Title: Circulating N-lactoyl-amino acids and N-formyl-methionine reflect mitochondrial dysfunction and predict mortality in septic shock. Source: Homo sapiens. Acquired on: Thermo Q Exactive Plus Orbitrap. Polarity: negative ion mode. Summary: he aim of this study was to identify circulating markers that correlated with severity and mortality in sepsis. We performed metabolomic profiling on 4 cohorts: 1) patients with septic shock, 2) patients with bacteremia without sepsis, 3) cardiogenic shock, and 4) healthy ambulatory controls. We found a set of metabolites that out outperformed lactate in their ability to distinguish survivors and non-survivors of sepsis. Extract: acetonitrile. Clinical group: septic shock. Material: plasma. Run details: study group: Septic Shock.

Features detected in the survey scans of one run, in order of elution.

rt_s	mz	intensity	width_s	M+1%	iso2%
101	604.361	1.8e5	6	40	-
101	110.976	1.3e5	11	-	-
101	182.039	1.0e5	5	-	-
102	444.151	6.5e5	6	18	-
102	561.331	5.0e5	6	27	-
102	563.347	4.4e5	6	34	-
102	254.623	2.7e5	5	54	-
102	193.035	1.8e5	6	-	-
102	449.255	1.7e5	5	-	-
102	568.362	1.5e5	6	-	-
102	371.171	1.2e5	7	-	-
102	460.000	7.9e4	12	-	-
102	566.347	5.4e4	5	-	-
104	500.279	1.0e6	6	26	-
104	524.278	9.3e5	6	30	-
104	480.310	5.5e5	6	25	-
104	379.140	4.4e5	6	22	-
104	556.326	3.3e5	6	-	-
104	129.104	2.7e5	13	-	-
104	328.162	2.4e5	6	-	-
104	557.320	2.2e5	7	-	-
104	540.330	1.9e5	6	-	-
104	247.003	1.8e5	12	-	-
104	624.388	1.8e5	6	36	-
104	526.293	1.0e5	5	-	-
104	502.296	6.6e4	5	-	-
104	581.322	5.8e4	5	-	-
104	347.171	5.4e4	7	-	-
105	478.294	6.4e5	7	26	-
105	552.331	2.7e5	7	33	-
105	225.008	1.4e5	12	-	-
106	476.278	5.9e5	7	28	-
106	129.008	2.6e5	7	-	-
106	177.040	1.1e5	17	-	-
107	146.966	5.6e5	7	-	-
107	452.279	3.5e5	7	23	-
107	164.018	2.9e5	15	-	-
107	211.059	2.7e5	14	-	-
107	214.033	7.3e4	6	-	-
107	261.098	6.3e4	9	-	-
107	195.052	5.4e4	12	-	-
108	191.056	2.3e5	11	-	-
108	299.104	1.7e5	14	-	-
108	474.198	1.3e5	6	-	-
108	281.101	9.1e4	6	-	-
108	526.315	7.4e4	6	-	-
108	383.085	6.1e4	7	-	-
110	263.023	9.1e5	15	12	-
110	129.031	5.8e5	10	-	-
110	394.056	4.5e5	10	-	-
110	282.992	2.2e5	14	-	-
110	153.019	1.9e5	11	-	-
110	885.550	1.4e5	6	62	-
110	270.125	1.4e5	8	-	-
110	200.093	9.6e4	14	-	-
110	180.055	9.3e4	12	-	-
110	458.003	8.2e4	11	-	-
110	152.035	7.8e4	24	-	-
110	314.115	7.2e4	14	-	-
110	166.015	6.4e4	19	-	-
110	461.124	6.0e4	5	-	-
110	205.059	4.3e4	10	-	-
111	274.079	2.5e5	12	-	-
111	169.018	1.7e5	14	-	-
111	138.020	1.4e5	18	-	-
111	205.033	1.2e5	7	-	-
111	155.035	7.5e4	18	-	-
111	200.057	7.2e4	10	-	-
111	154.051	6.7e4	38	-	-
111	498.290	4.6e4	6	-	-
111	196.098	4.3e4	5	-	-
112	268.997	7.5e5	12	7	4
112	281.977	4.7e5	17	12	102
112	117.030	3.8e5	11	-	-
112	331.061	3.4e5	11	13	-
112	228.034	2.0e5	14	-	-
112	133.051	8.5e4	11	-	-
112	149.061	7.5e4	27	-	-
112	446.088	6.3e4	6	-	-
112	140.035	5.9e4	20	-	-
112	430.984	5.3e4	7	-	-
112	299.023	4.7e4	17	-	-
112	432.981	4.6e4	6	-	-
113	367.037	2.3e5	11	-	-
113	171.103	2.3e5	29	-	-
113	220.976	1.7e5	12	-	-
113	205.052	9.5e4	7	-	-
113	212.038	8.9e4	12	-	-
113	134.007	6.6e4	22	-	-
113	209.082	6.5e4	31	-	-
113	220.098	5.9e4	14	-	-
113	197.118	5.9e4	20	-	-
113	132.868	4.8e4	16	-	-
114	243.056	3.5e5	11	-	-
114	168.981	2.3e5	12	-	-
114	113.097	2.0e5	18	-	-
114	156.024	1.8e5	13	-	-
114	199.018	1.1e5	12	-	-
114	213.044	1.1e5	11	-	-
114	151.076	1.0e5	18	-	-
114	108.020	8.9e4	14	-	-
114	253.965	8.6e4	22	-	-
114	212.081	8.5e4	10	-	-
114	115.043	7.9e4	17	-	-
114	213.017	6.9e4	10	-	-
114	343.995	6.5e4	31	-	-
114	83.037	5.8e4	7	-	-
116	87.045	5.1e5	43	-	-
116	193.035	1.5e5	23	-	-
116	383.161	1.3e5	23	-	-
116	206.043	1.3e5	16	-	-
116	163.034	1.2e5	16	-	-
116	197.043	1.1e5	13	-	-
116	209.046	9.7e4	17	-	-
116	369.034	8.8e4	10	-	-
116	251.967	8.7e4	19	-	-
116	208.066	7.3e4	16	-	-
116	248.050	6.0e4	13	-	-
116	191.029	5.7e4	30	-	-
116	157.062	5.1e4	14	-	-
116	133.992	5.0e4	12	-	-
116	463.159	5.0e4	11	-	-
117	283.076	7.6e5	14	13	6
117	239.093	4.7e5	17	15	-
117	200.002	4.4e5	13	9	-
117	156.013	3.5e5	16	-	-
117	242.176	3.1e5	20	-	-
117	219.023	1.7e5	29	-	-
117	294.146	1.7e5	23	-	-
117	227.129	1.2e5	22	-	-
117	239.997	6.2e4	17	-	-
117	251.050	6.1e4	13	-	-
117	120.997	6.0e4	14	-	-
117	269.032	5.8e4	17	-	-
117	281.034	5.7e4	8	-	-
117	234.008	5.1e4	13	-	-
117	417.132	4.7e4	13	-	-
118	221.039	4.0e5	19	11	-
118	136.991	3.4e5	11	-	-
118	160.040	6.4e4	13	-	-
118	271.094	4.7e4	10	-	-
118	276.091	4.6e4	19	-	-
119	179.035	2.8e5	20	-	-
119	221.067	9.9e4	14	-	-
119	185.068	4.6e4	10	-	-
119	135.895	4.5e4	32	-	-
120	127.076	2.2e5	17	-	-
120	213.008	7.9e4	12	-	-
120	175.113	7.3e4	24	-	-
120	134.047	5.9e4	50	-	-
120	146.082	5.2e4	11	-	-
122	268.029	4.3e5	18	-	-
122	185.046	1.6e5	11	-	-
122	189.982	1.3e5	17	-	-
122	214.054	1.3e5	12	-	-
122	237.034	1.1e5	35	-	-
122	293.107	1.0e5	26	-	-
122	115.081	9.3e4	14	-	-
122	200.129	8.6e4	23	-	-
122	224.039	7.4e4	17	-	-
122	163.051	7.2e4	12	-	-
122	243.180	5.2e4	17	-	-
122	187.007	4.4e4	14	-	-
123	80.917	1.1e6	4	-	-
123	78.919	8.8e5	4	-	-
123	198.041	6.9e5	14	-	-
123	293.055	9.5e4	11	-	-
123	186.077	8.1e4	23	-	-
123	239.050	7.6e4	24	-	-
123	189.041	5.6e4	13	-	-
123	203.997	5.4e4	11	-	-
123	184.062	5.0e4	11	-	-
123	142.087	4.3e4	17	-	-
124	125.036	1.9e5	14	-	-
124	139.040	9.9e4	19	-	-
125	293.008	7.9e4	11	-	-
125	291.010	7.2e4	11	-	-
125	231.087	4.4e4	30	-	-
126	127.040	1.0e6	17	6	-
126	199.044	6.2e4	13	-	-
128	115.004	6.4e5	12	-	-
128	142.917	3.6e5	11	-	-
128	140.919	3.2e5	12	-	-
128	461.082	2.2e5	10	20	99
128	337.004	2.1e5	10	-	-
128	147.045	1.4e5	19	-	-
128	169.051	1.3e5	22	-	-
128	391.026	4.4e4	8	-	-
129	151.040	4.5e5	20	-	-
129	178.844	2.7e5	10	-	-
129	180.842	2.5e5	10	-	-
129	339.002	2.1e5	10	-	-
129	160.106	2.0e5	20	-	-
129	71.014	1.9e5	35	-	-
129	119.050	1.7e5	22	-	-
129	317.099	9.6e4	12	-	-
129	423.066	7.1e4	10	-	-
129	229.072	6.5e4	30	-	-
129	425.064	5.7e4	10	-	-
129	239.060	5.2e4	48	-	-
129	576.250	4.8e4	11	-	-
129	316.960	4.7e4	7	-	-
130	198.114	2.7e5	24	11	-
130	311.223	2.1e5	24	24	-
130	390.979	2.0e5	10	28	-
130	261.008	1.7e5	19	-	-
130	237.125	1.1e5	24	-	-
130	331.013	9.9e4	16	-	-
130	257.078	8.1e4	12	-	-
130	392.995	7.1e4	10	-	-
130	447.206	6.9e4	28	-	-
130	585.331	6.7e4	24	-	-
130	390.997	6.1e4	8	-	-
130	221.130	5.8e4	16	-	-
130	171.030	4.5e4	19	-	-
131	72.993	7.1e5	14	-	-
131	373.177	3.4e5	12	22	-
131	194.035	2.3e5	18	-	-
131	218.082	2.1e5	26	-	-
131	230.978	1.8e5	8	-	-
131	388.982	1.7e5	8	34	-
131	583.381	1.7e5	25	-	-
131	225.113	1.5e5	16	-	-
131	140.986	1.2e5	14	-	-
131	157.102	1.1e5	23	-	-
131	118.981	8.8e4	16	-	-
131	167.071	7.9e4	30	-	-
131	296.114	7.8e4	23	-	-
131	187.028	7.6e4	11	-	-
131	626.346	7.5e4	24	-	-
131	574.252	5.5e4	10	-	-
131	357.102	4.7e4	17	-	-
132	211.047	8.1e5	16	8	-
132	100.004	4.3e5	14	-	-
132	147.066	3.5e5	16	-	-
132	159.041	1.2e5	11	-	-
132	124.040	7.1e4	24	-	-
132	207.066	5.3e4	25	-	-
132	179.046	4.9e4	11	-	-
132	152.044	4.6e4	14	-	-
132	159.030	4.4e4	28	-	-
134	218.046	3.8e5	20	-	-
134	122.033	1.3e5	18	-	-
134	113.061	1.2e5	18	-	-
134	106.044	9.4e4	12	-	-
134	228.161	4.9e4	14	-	-
135	582.378	5.7e5	26	-	-
135	602.347	4.2e5	25	36	-
135	194.055	3.8e5	24	-	-
135	179.997	3.8e5	14	-	-
135	426.055	3.2e5	23	20	-
135	200.031	3.0e5	19	-	-
135	156.042	2.1e5	19	-	-
135	197.057	1.7e5	12	-	-
135	167.083	1.6e5	17	-	-
135	369.156	1.4e5	29	-	-
135	563.347	1.3e5	26	-	-
135	132.067	1.1e5	10	-	-
135	449.255	8.8e4	26	-	-
135	565.363	8.7e4	24	-	-
135	303.122	8.5e4	19	-	-
135	604.363	7.3e4	11	-	-
135	317.107	5.6e4	18	-	-
135	141.031	5.4e4	13	-	-
135	194.013	4.9e4	31	-	-
135	253.083	4.7e4	5	-	-
135	584.384	4.7e4	16	-	-
136	578.347	9.4e5	22	32	-
136	580.362	7.8e5	25	32	-
136	211.061	4.3e5	18	-	-
136	500.279	4.0e5	22	-	-
136	176.002	3.7e5	13	-	-
136	345.156	3.6e5	30	-	-
136	111.020	3.1e5	13	-	-
136	480.310	2.5e5	20	-	-
136	254.623	1.9e5	13	-	-
136	223.134	1.3e5	20	-	-
136	552.331	1.3e5	20	-	-
136	367.140	1.3e5	30	-	-
136	115.015	1.1e5	11	-	-
136	689.379	8.3e4	14	-	-
136	94.038	7.7e4	22	-	-
136	467.156	7.0e4	30	-	-
136	568.362	6.5e4	13	-	-
136	391.105	6.2e4	14	-	-
136	230.022	5.4e4	21	-	-
136	180.030	4.9e4	17	-	-
136	243.124	4.7e4	22	-	-
137	194.037	3.9e5	23	-	-
137	177.129	2.7e5	18	-	-
137	504.108	1.6e5	16	-	-
137	195.043	1.4e5	22	-	-
137	561.331	1.4e5	23	-	-
137	240.034	1.0e5	27	-	-
137	395.208	1.0e5	36	-	-
137	227.050	8.7e4	22	-	-
137	95.976	7.3e4	10	-	-
137	194.997	7.2e4	16	-	-
137	105.038	6.8e4	20	-	-
137	289.106	5.7e4	23	-	-
137	716.451	4.9e4	17	-	-
137	150.050	4.6e4	16	-	-
138	194.039	3.2e5	22	-	-
138	219.049	5.3e4	18	-	-
138	222.077	5.2e4	24	-	-
138	174.044	4.9e4	24	-	-
138	306.073	4.7e4	13	-	-
140	556.326	2.3e5	19	24	-
140	113.036	1.2e5	13	-	-
140	530.302	7.3e4	10	-	-
140	346.159	6.7e4	23	-	-
140	526.294	4.8e4	14	-	-
140	212.065	4.7e4	24	-	-
141	93.035	1.1e6	25	-	-
141	174.056	5.5e5	17	10	-
141	537.331	5.1e5	22	29	-
141	265.065	3.4e5	17	-	-
141	524.278	3.1e5	23	28	-
141	427.197	2.7e5	39	23	-
141	199.109	2.6e5	12	-	-
141	239.079	2.1e5	12	-	-
141	556.352	1.9e5	22	-	-
141	139.051	1.3e5	13	-	-
141	501.282	1.1e5	22	-	-
141	540.331	9.7e4	20	-	-
141	355.140	9.2e4	30	-	-
141	233.067	8.2e4	12	-	-
141	434.132	7.8e4	12	-	-
141	259.130	7.2e4	11	-	-
141	137.097	7.1e4	18	-	-
141	275.056	7.1e4	12	-	-
141	125.047	6.0e4	8	-	-
141	293.034	5.8e4	16	-	-
141	188.036	5.2e4	19	-	-
141	505.112	4.7e4	12	-	-
142	85.030	9.0e5	16	6	-
142	165.019	1.2e5	27	-	-
142	164.989	1.1e5	19	-	-
142	116.051	7.2e4	22	-	-
142	481.313	6.2e4	25	-	-
143	130.066	3.6e5	17	-	-
143	193.955	2.1e5	13	-	-
143	152.012	6.6e4	13	-	-
143	327.095	4.5e4	7	-	-
144	194.134	2.1e5	6	-	-
144	181.054	5.5e4	7	-	-
144	160.040	4.4e4	6	-	-
146	216.028	3.9e5	17	9	-
146	476.278	3.3e5	25	31	-
146	478.294	3.0e5	23	27	-
146	311.071	2.9e5	29	-	-
146	156.991	2.8e5	99	-	-
146	507.130	2.2e5	9	-	-
146	168.041	1.6e5	13	-	-
146	181.020	1.2e5	21	-	-
146	411.081	1.2e5	15	-	-
146	182.009	8.8e4	20	-	-
146	252.005	8.0e4	13	-	-
146	311.052	5.8e4	21	-	-
146	198.065	5.1e4	7	-	-
146	266.069	4.8e4	18	-	-
147	392.122	1.0e6	12	17	-
147	260.064	2.1e5	10	-	-
147	279.024	1.4e5	11	-	-
147	249.063	1.3e5	12	-	-
147	395.144	7.4e4	9	-	-
147	232.002	4.8e4	10	-	-
147	153.067	4.3e4	5	-	-
148	169.123	2.9e5	24	-	-
148	257.042	1.1e5	19	-	-
148	293.971	1.0e5	22	-	-
148	526.315	6.6e4	16	-	-
149	452.279	2.4e5	23	24	-
151	194.136	2.2e5	18	-	-
151	195.043	1.5e5	10	-	-
151	187.024	1.1e5	9	-	-
151	145.014	1.0e5	18	-	-
151	243.018	6.1e4	16	-	-
151	195.139	5.9e4	25	-	-
152	526.230	4.6e5	16	31	-
152	85.066	2.1e5	15	-	-
152	198.992	1.8e5	17	-	-
152	136.017	1.1e5	10	-	-
152	261.044	8.6e4	20	-	-
152	112.040	5.7e4	60	-	-
152	267.045	5.3e4	20	-	-
153	129.056	1.1e6	18	7	-
153	236.093	9.3e5	10	15	-
153	201.077	5.8e5	9	-	-
153	185.013	5.4e5	11	-	-
153	241.108	5.3e5	21	13	-
153	119.017	4.2e5	14	-	-
153	151.040	3.3e5	10	-	-
153	145.087	3.1e5	34	-	-
153	319.140	3.1e5	26	-	-
153	145.051	3.0e5	10	-	-
153	197.082	2.9e5	11	-	-
153	157.051	2.5e5	15	-	-
153	76.970	2.2e5	11	-	-
153	175.098	2.2e5	10	-	-
